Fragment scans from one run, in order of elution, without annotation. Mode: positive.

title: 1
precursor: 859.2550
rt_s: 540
mz_values: [859.2421, 799.4510, 763.5194, 59.0654, 793.5342, 716.8372, 355.0616, 763.4921, 798.4358, 775.5365]
intensity_values: [100, 17, 17, 13, 13, 12, 12, 8, 4, 4]

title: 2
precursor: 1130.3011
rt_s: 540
mz_values: [1130.2915, 371.1009, 445.1192, 355.0696, 429.0880, 341.0169, 281.0508, 519.1374, 503.1068, 266.9980, 297.0816]
intensity_values: [100, 24, 17, 17, 11, 5, 3, 3, 3, 1, 1]

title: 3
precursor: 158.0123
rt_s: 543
mz_values: [98.9790, 54.9863, 116.9449, 78.9646]
intensity_values: [100, 17, 8, 5]

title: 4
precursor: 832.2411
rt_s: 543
mz_values: [832.2397, 355.0709, 281.0525, 503.1093, 429.0905, 221.0853, 415.0381, 341.0193, 577.1279, 299.0628, 815.2142, 267.0005, 295.1043, 400.9859, 489.0566, 829.5620, 207.0331, 147.0660, 326.9664]
intensity_values: [100, 64, 27, 19, 19, 17, 13, 11, 10, 6, 5, 5, 4, 4, 3, 3, 3, 3, 3]

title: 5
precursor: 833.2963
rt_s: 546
mz_values: [355.0705, 356.0717, 281.0519, 221.0845, 504.1087, 282.0525, 430.0902, 429.0891, 503.1080, 415.0375, 341.0187, 578.1272, 416.0377, 816.2164, 222.0853, 342.0192, 299.0626, 266.9997, 830.5645, 577.1253, 295.1038, 300.0618, 147.0655, 400.9848, 207.0321, 401.9859, 490.0569]
intensity_values: [100, 84, 40, 27, 25, 23, 22, 20, 16, 15, 15, 15, 15, 12, 12, 11, 9, 8, 7, 6, 6, 5, 5, 5, 5, 4, 4]

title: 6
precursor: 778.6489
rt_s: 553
mz_values: [743.6232, 778.6594, 761.6312, 491.3406, 473.3326, 221.0473, 237.0414, 725.6135, 489.3233, 461.2934, 479.3046]
intensity_values: [100, 83, 25, 17, 16, 13, 10, 6, 5, 4, 4]

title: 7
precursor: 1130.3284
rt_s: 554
mz_values: [1130.3242, 371.1013, 355.0696, 445.1204, 429.0878, 341.0177, 281.0515, 503.1067, 519.1400, 593.1628, 299.0623, 415.0364, 359.0292]
intensity_values: [100, 13, 10, 9, 6, 3, 2, 2, 2, 1, 1, 1, 1]

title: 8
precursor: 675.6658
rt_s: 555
mz_values: [640.6298, 360.3532, 675.6674, 658.6393]
intensity_values: [100, 90, 20, 5]

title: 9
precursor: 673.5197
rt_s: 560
mz_values: [638.6179, 358.3455, 639.6107, 664.6447]
intensity_values: [100, 11, 10, 7]

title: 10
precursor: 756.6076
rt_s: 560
mz_values: [756.6035, 696.5850, 337.2424, 355.2541, 416.3124]
intensity_values: [100, 38, 17, 4, 2]

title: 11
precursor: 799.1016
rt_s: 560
mz_values: [411.0467, 217.0171, 605.0723, 799.1044]
intensity_values: [100, 48, 36, 18]

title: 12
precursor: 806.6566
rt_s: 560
mz_values: [702.6010, 806.6472, 343.2596, 422.3245]
intensity_values: [100, 34, 22, 6]

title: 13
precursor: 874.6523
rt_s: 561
mz_values: [680.6199, 874.6461, 217.0177]
intensity_values: [100, 88, 44]

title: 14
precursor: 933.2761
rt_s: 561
mz_values: [933.2638, 873.4505, 680.6281, 59.0637, 871.5975, 809.5724, 873.3859, 873.5798, 873.4276, 217.0180, 213.9436]
intensity_values: [100, 14, 10, 6, 5, 5, 4, 1, 1, 1, 1]

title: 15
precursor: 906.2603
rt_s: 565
mz_values: [906.2585, 429.0891, 355.0705, 341.0189, 281.0522, 221.0850, 503.1090, 889.2349, 295.1042, 415.0378, 359.0297, 651.1462, 299.0626, 207.0327, 903.3452, 577.1274, 489.0573, 400.9856, 369.1230, 267.0000, 147.0658, 225.0432]
intensity_values: [100, 64, 48, 20, 19, 17, 12, 9, 9, 8, 5, 5, 5, 5, 5, 4, 4, 4, 4, 4, 3, 3]

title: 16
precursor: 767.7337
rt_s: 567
mz_values: [767.7346, 355.0728, 371.1031, 281.0542, 223.0662, 429.0934, 297.0842, 445.1220, 372.0999, 356.0721, 341.0191, 430.0933, 582.5190, 503.0969, 266.9991, 446.1181, 519.1285, 282.0535, 299.0603, 224.0611, 359.0315, 298.0819, 207.0314, 342.0192, 268.0012, 225.0404, 221.0882]
intensity_values: [100, 84, 78, 43, 42, 41, 36, 33, 30, 26, 19, 17, 16, 15, 12, 12, 11, 11, 9, 8, 6, 6, 6, 5, 4, 4, 3]

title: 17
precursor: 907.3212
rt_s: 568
mz_values: [429.0901, 430.0916, 355.0714, 356.0724, 341.0193, 281.0521, 221.0850, 342.0199, 890.2338, 282.0522, 504.1103, 295.1037, 222.0855, 503.1089, 415.0377, 904.3520, 652.1458, 207.0321, 416.0383, 578.1262, 299.0625, 359.0297, 296.1053, 266.9996, 490.0591, 369.1234, 400.9862]
intensity_values: [100, 93, 81, 55, 30, 28, 26, 19, 17, 13, 13, 10, 10, 9, 8, 8, 7, 7, 6, 6, 6, 6, 5, 5, 4, 4, 4]

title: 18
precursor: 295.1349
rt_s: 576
mz_values: [237.0831, 195.0358, 116.9684, 134.9785, 295.1352]
intensity_values: [100, 91, 57, 8, 5]

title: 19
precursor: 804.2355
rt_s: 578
mz_values: [804.2372, 355.0700, 371.1017, 445.1240, 429.0893, 341.0181, 281.0518, 223.0653, 297.0832, 499.6894, 266.9987, 207.0326, 503.1068, 299.0598, 744.4658, 519.1405, 611.8839, 221.0836, 359.0253]
intensity_values: [100, 86, 77, 38, 33, 26, 23, 22, 22, 10, 9, 9, 8, 7, 7, 5, 5, 4, 4]

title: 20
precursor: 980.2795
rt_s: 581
mz_values: [980.2760, 429.0887, 503.1074, 355.0702, 281.0513, 221.0846, 341.0182, 963.2526, 415.0371, 295.1034, 299.0618, 369.1224, 977.1263, 207.0322, 359.0281, 725.1643, 147.0652, 489.0560, 577.1254, 266.9991, 225.0429, 400.9853]
intensity_values: [100, 38, 37, 27, 21, 12, 12, 10, 9, 7, 6, 5, 4, 3, 3, 2, 2, 2, 2, 2, 2, 2]

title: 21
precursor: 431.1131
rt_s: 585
mz_values: [237.0820, 195.0352, 116.9670, 431.1145, 134.9785]
intensity_values: [100, 59, 19, 8, 4]

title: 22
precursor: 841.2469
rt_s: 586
mz_values: [355.0696, 841.2463, 371.1010, 429.0891, 445.1201, 281.0513, 341.0176, 223.0636, 297.0829, 503.1079, 266.9999, 299.0610, 628.9914, 207.0317, 359.0281, 519.1370]
intensity_values: [100, 94, 86, 40, 35, 34, 26, 17, 15, 12, 11, 7, 5, 5, 5, 4]

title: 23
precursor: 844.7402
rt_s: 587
mz_values: [844.7422, 355.0695, 357.0691, 371.1015, 356.0726, 373.0984, 372.1015, 281.0500, 431.0862, 447.1202, 446.1198, 445.1213, 358.0676, 430.0870, 341.0151, 223.0625, 374.0970, 429.0861, 343.0158, 283.0485, 282.0500, 375.0919, 448.1096, 359.0605, 266.9995, 505.1096, 284.0512, 297.0787]
intensity_values: [100, 27, 25, 24, 22, 20, 19, 13, 12, 10, 10, 9, 9, 9, 9, 9, 8, 7, 7, 7, 7, 5, 5, 5, 5, 4, 4, 4]

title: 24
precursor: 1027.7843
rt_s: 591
mz_values: [1027.7849, 371.1008, 355.0695, 429.0859, 445.1211, 281.0518, 372.0999, 341.0179, 519.1412, 267.0014, 446.1113, 430.0852, 356.0691, 967.4484, 373.0898, 297.0807, 207.0284, 299.0601, 967.5236, 415.0429, 223.0626, 907.5280, 282.0537, 355.1006, 342.0304, 927.7731, 298.0829, 521.1014]
intensity_values: [100, 35, 20, 15, 13, 9, 6, 6, 5, 5, 4, 4, 4, 4, 3, 3, 3, 3, 3, 3, 3, 2, 2, 2, 2, 2, 2, 2]

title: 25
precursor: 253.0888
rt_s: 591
mz_values: [195.0357, 116.9674, 59.0623, 253.0903, 134.9782]
intensity_values: [100, 66, 36, 16, 8]

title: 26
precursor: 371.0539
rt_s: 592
mz_values: [371.0492, 195.0357, 116.9703, 129.0508, 232.9816, 337.3023, 328.9955, 104.9903, 268.9524, 59.0701, 326.9388]
intensity_values: [100, 71, 48, 25, 19, 18, 14, 10, 8, 8, 5]

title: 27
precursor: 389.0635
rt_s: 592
mz_values: [195.0354, 116.9683, 371.0531, 389.0662, 134.9801]
intensity_values: [100, 31, 23, 11, 4]

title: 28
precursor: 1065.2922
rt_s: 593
mz_values: [1065.2935, 371.1014, 355.0701, 445.1227, 429.0907, 372.1026, 281.0516, 446.1234, 341.0183, 356.0748, 430.0909, 373.0985, 297.0818, 519.1299, 223.0611, 447.1182, 342.0145, 266.9963, 503.1014, 299.0612, 282.0475, 1005.4080, 504.1051, 285.0116, 357.0748]
intensity_values: [100, 33, 24, 17, 12, 9, 8, 7, 7, 6, 4, 4, 4, 4, 3, 3, 3, 3, 2, 2, 2, 2, 2, 2, 1]

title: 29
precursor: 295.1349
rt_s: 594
mz_values: [237.0828, 195.0360, 116.9673, 134.9780, 295.1365]
intensity_values: [100, 85, 59, 7, 4]

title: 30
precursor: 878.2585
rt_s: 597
mz_values: [878.2534, 355.0696, 371.1001, 429.0876, 445.1192, 281.0511, 341.0206, 297.0829, 223.0630, 266.9974, 503.1064, 519.1432, 221.0837, 299.0634, 207.0337, 356.0755, 415.0334]
intensity_values: [100, 87, 70, 36, 32, 27, 21, 13, 13, 12, 12, 5, 5, 4, 4, 4, 4]

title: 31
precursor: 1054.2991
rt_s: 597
mz_values: [1054.2931, 355.0698, 429.0883, 503.1072, 281.0512, 1037.2699, 221.0846, 577.1265, 341.0186, 415.0368, 295.1042, 299.0623, 369.1227, 1050.9062, 207.0323, 489.0542, 799.1813, 359.0285, 266.9987, 1021.2393, 147.0658, 239.0945, 225.0428, 400.9844]
intensity_values: [100, 34, 27, 26, 17, 14, 12, 10, 8, 8, 7, 5, 5, 4, 3, 2, 2, 2, 2, 2, 2, 2, 2, 2]

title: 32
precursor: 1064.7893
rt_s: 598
mz_values: [1064.7906, 355.0686, 371.1017, 1060.2502, 445.1196, 429.0891, 281.0526, 356.0695, 341.0141, 372.0968, 870.7827, 299.0578, 520.1356, 447.1088, 297.0887, 430.0902, 267.0021, 358.0638, 357.0625, 446.1138, 355.0918, 503.1049, 342.0163, 862.7951, 508.0942, 283.0482, 223.0582, 297.0758]
intensity_values: [100, 32, 32, 22, 20, 14, 8, 7, 7, 6, 5, 3, 3, 3, 3, 3, 3, 3, 3, 3, 3, 2, 2, 2, 2, 2, 2, 2]

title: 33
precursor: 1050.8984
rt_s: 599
mz_values: [999.7871, 1015.8323, 983.7698, 983.7943, 729.5248, 937.5680, 930.8199, 1015.7101, 999.8230, 990.5621, 967.5947, 999.8530, 1015.8903, 997.6611, 990.9952, 493.2226, 1050.9038, 965.7737, 495.2416, 955.5719, 955.5850, 1033.5833, 981.7934, 969.4988, 961.8195, 430.0967, 371.1135, 495.2535]
intensity_values: [100, 98, 82, 66, 56, 56, 44, 40, 38, 34, 32, 32, 30, 30, 30, 27, 22, 15, 13, 13, 13, 12, 11, 11, 11, 10, 9, 8]

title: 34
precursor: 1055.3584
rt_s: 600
mz_values: [355.0701, 356.0711, 429.0887, 503.1073, 281.0511, 504.1081, 430.0900, 1038.2712, 221.0841, 341.0181, 282.0516, 578.1265, 295.1029, 415.0365, 577.1241, 299.0618, 1051.8947, 416.0363, 222.0847, 342.0184, 369.1223, 207.0318, 296.1039, 370.1221, 1022.2393, 147.0650, 266.9984, 300.0624]
intensity_values: [100, 61, 58, 48, 45, 45, 44, 38, 32, 19, 19, 16, 15, 14, 13, 11, 11, 10, 10, 10, 9, 6, 6, 5, 5, 4, 4, 4]

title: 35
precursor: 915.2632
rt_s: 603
mz_values: [915.2672, 355.0701, 371.1018, 445.1197, 429.0885, 281.0510, 341.0182, 297.0829, 503.1075, 223.0635, 266.9994, 519.1403, 299.0619, 359.0286, 221.0841, 415.0377]
intensity_values: [100, 74, 69, 37, 37, 23, 20, 10, 10, 9, 8, 5, 4, 4, 3, 3]

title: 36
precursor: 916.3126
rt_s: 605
mz_values: [355.0697, 371.1018, 429.0888, 445.1215, 281.0515, 356.0700, 341.0174, 372.1028, 430.0902, 446.1217, 223.0629, 357.0685, 266.9987, 373.1006, 297.0829, 503.1068, 282.0515, 342.0185, 431.0851, 299.0634, 447.1173, 359.0298, 504.1099, 221.0834, 519.1365, 343.0180, 207.0324]
intensity_values: [100, 83, 43, 37, 33, 32, 27, 25, 16, 14, 13, 13, 13, 13, 12, 10, 9, 9, 9, 8, 8, 5, 5, 5, 4, 4, 4]

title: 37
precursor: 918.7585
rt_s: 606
mz_values: [918.7603, 355.0703, 371.1017, 357.0682, 373.1002, 356.0695, 372.1009, 447.1183, 445.1212, 281.0489, 341.0184, 431.0824, 358.0697, 429.0893, 448.1162, 430.0905, 374.0974, 343.0157, 223.0625, 446.1314, 283.0511, 432.0910, 266.9988, 282.0478, 342.0216, 433.0870, 297.0828, 298.0857]
intensity_values: [100, 23, 19, 16, 13, 11, 10, 8, 7, 7, 7, 7, 6, 6, 6, 6, 5, 5, 5, 4, 4, 4, 4, 3, 3, 3, 3, 3]

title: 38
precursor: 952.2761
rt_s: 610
mz_values: [952.2742, 355.0698, 371.1010, 429.0881, 445.1196, 281.0506, 341.0178, 503.1054, 297.0825, 266.9977, 223.0627, 519.1367, 299.0614, 359.0281, 415.0364, 221.0833]
intensity_values: [100, 73, 70, 38, 37, 22, 20, 12, 9, 9, 7, 5, 4, 4, 3, 3]

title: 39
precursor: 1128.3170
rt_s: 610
mz_values: [1128.3105, 429.0879, 355.0695, 503.1068, 1111.2874, 281.0510, 221.0841, 341.0178, 295.1030, 577.1247, 369.1217, 415.0362, 1124.6804, 651.1439, 299.0616, 1095.2546, 207.0317, 489.0538, 359.0281, 266.9987, 873.1968, 239.0947, 400.9839]
intensity_values: [100, 28, 25, 15, 13, 11, 9, 7, 6, 5, 4, 4, 3, 3, 3, 2, 2, 2, 1, 1, 1, 1, 1]

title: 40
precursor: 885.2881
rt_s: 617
mz_values: [885.2893, 580.8278, 581.8357, 612.8843, 613.8902, 579.8221, 582.8381]
intensity_values: [100, 36, 20, 19, 9, 3, 2]

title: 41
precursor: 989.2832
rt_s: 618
mz_values: [989.2834, 371.1021, 355.0708, 445.1197, 429.0897, 281.0509, 341.0192, 503.1087, 297.0836, 223.0629, 266.9992, 519.1393, 299.0613, 359.0286]
intensity_values: [100, 49, 45, 25, 25, 12, 12, 7, 5, 4, 4, 4, 3, 2]

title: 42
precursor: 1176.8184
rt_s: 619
mz_values: [1176.8214, 371.1009, 355.0717, 372.1025, 429.0891, 445.1177, 341.0172, 519.1531, 356.0673, 299.0586, 281.0486, 373.0977, 430.0804, 357.0780, 446.1148, 1116.5117, 445.1441, 297.0813, 223.0588, 504.1001, 283.0510, 447.1052, 503.1184, 415.0425, 503.0947, 1116.5966, 1056.8553, 447.1224]
intensity_values: [100, 25, 19, 15, 14, 12, 9, 6, 6, 6, 5, 5, 4, 3, 3, 3, 3, 3, 3, 2, 2, 2, 2, 2, 1, 1, 1, 1]

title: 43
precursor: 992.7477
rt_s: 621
mz_values: [357.0705, 355.0708, 372.1020, 371.1013, 356.0704, 373.0983, 445.1205, 431.0894, 281.0523, 429.0910, 446.1227, 430.0881, 447.1164, 341.0195, 932.6568, 374.0977, 282.0536, 932.6208, 343.0166, 297.0849, 223.0638, 358.0659, 300.0739, 344.0156, 342.0222, 505.1109, 506.1106, 266.9945]
intensity_values: [100, 96, 85, 85, 80, 74, 73, 55, 52, 48, 35, 35, 35, 29, 27, 27, 26, 26, 25, 24, 22, 21, 20, 20, 20, 19, 19, 18]

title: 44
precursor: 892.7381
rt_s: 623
mz_values: [857.7137, 892.7509, 827.6597, 845.6691, 875.7161, 575.3815, 323.0966, 593.4003, 591.3738, 799.6240, 815.6182, 339.0928]
intensity_values: [100, 92, 62, 48, 39, 29, 17, 9, 7, 5, 5, 4]

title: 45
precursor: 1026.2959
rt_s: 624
mz_values: [1026.2975, 371.1017, 355.0706, 445.1209, 429.0894, 341.0184, 281.0511, 503.1080, 297.0832, 266.9987, 519.1394, 223.0640, 299.0623, 359.0297, 415.0392]
intensity_values: [100, 48, 47, 29, 27, 13, 12, 7, 5, 4, 4, 4, 2, 2, 2]

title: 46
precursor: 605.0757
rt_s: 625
mz_values: [411.0461, 217.0174, 605.0823]
intensity_values: [100, 97, 11]

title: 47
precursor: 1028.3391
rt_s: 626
mz_values: [371.1012, 355.0696, 429.0879, 445.1202, 356.0701, 372.1014, 373.1003, 357.0697, 281.0505, 430.0859, 446.1200, 341.0179, 431.0868, 447.1190, 503.1053, 297.0829, 266.9992, 282.0502, 342.0195, 504.1053, 299.0638, 223.0635, 343.0173, 374.0984, 519.1433, 505.1016, 359.0329, 283.0486]
intensity_values: [100, 87, 45, 45, 44, 41, 31, 29, 28, 26, 25, 25, 21, 20, 15, 13, 10, 10, 10, 9, 8, 8, 8, 7, 7, 6, 6, 6]

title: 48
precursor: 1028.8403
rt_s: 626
mz_values: [355.0693, 371.0999, 445.1199, 356.0725, 357.0686, 372.1056, 429.0884, 373.0994, 447.1166, 281.0526, 446.1230, 430.0894, 431.0838, 341.0186, 358.0687, 503.1112, 297.0839, 282.0504, 343.0149, 374.0999, 342.0191, 266.9978, 223.0628, 504.1135, 448.1223, 299.0658, 283.0507, 432.0884]
intensity_values: [100, 96, 51, 50, 49, 48, 46, 45, 31, 31, 30, 29, 26, 25, 16, 14, 14, 14, 13, 13, 12, 12, 11, 11, 10, 9, 9, 8]

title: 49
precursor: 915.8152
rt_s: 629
mz_values: [611.8786, 610.8722, 612.8848, 613.8900, 609.8639]
intensity_values: [100, 75, 72, 26, 7]

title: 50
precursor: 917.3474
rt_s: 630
mz_values: [612.8829, 917.3407, 613.8893, 611.8788, 614.8967, 610.9005, 914.3986]
intensity_values: [100, 82, 76, 28, 19, 5, 5]

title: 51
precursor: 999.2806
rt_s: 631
mz_values: [999.2851, 917.2702, 613.8941, 100.1132, 612.8884]
intensity_values: [100, 28, 5, 4, 1]

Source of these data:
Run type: standard
Material: lipid standards
Method: positive ion mode
Dataset: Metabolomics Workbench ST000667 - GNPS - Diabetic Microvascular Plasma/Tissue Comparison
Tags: Metabolomics Workbench, ST000667, MS analysis
